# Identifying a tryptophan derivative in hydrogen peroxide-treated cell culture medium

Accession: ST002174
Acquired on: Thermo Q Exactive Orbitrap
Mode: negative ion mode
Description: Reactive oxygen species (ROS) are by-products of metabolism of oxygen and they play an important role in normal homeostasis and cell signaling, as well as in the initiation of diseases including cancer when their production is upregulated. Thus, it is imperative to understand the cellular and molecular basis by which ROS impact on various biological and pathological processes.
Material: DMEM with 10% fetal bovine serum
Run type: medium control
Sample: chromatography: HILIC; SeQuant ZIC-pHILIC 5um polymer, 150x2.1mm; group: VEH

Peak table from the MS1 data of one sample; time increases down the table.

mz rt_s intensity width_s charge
147.0442 407 1.7e5 17 -
204.0636 407 9.8e4 20 1
120.0444 407 5.7e4 12 -
202.1083 407 2.3e4 40 -
248.0539 408 4.0e4 27 -
116.0343 408 3.1e4 55 -
260.0596 408 3.0e4 18 -
165.0679 408 2.7e4 17 -
173.0948 409 2.0e5 16 -
348.0645 409 1.1e5 21 -
351.1331 409 6.8e4 21 -
214.0910 409 3.0e4 22 -
180.0658 409 2.5e4 20 -
340.0340 409 2.2e4 19 -
288.0466 409 2.2e4 15 -
106.0597 410 1.4e5 12 -
121.0283 410 6.7e4 12 -
310.0288 410 2.3e4 25 -
120.0444 412 6.3e4 9 -
156.0744 412 4.7e4 17 -
165.0378 412 3.3e4 17 -
416.0148 413 2.6e4 20 -
339.0410 413 2.5e4 17 -
622.9947 413 2.4e4 22 -
93.0178 415 5.4e4 37 -
373.0033 415 3.7e4 17 -
339.0361 415 2.6e4 16 -
239.1399 415 2.5e4 58 -
270.9756 416 1.2e5 19 -
94.9623 416 5.9e4 14 -
146.0448 416 5.3e4 21 -
361.1603 416 4.8e4 20 -
286.0471 416 4.5e4 124 -
360.0720 417 8.6e4 22 -
258.9210 417 6.4e4 90 -
119.0352 417 5.4e4 14 -
143.0353 417 5.2e4 12 -
287.9898 417 5.0e4 19 -
172.0702 417 4.2e4 47 -
224.0938 417 4.1e4 40 -
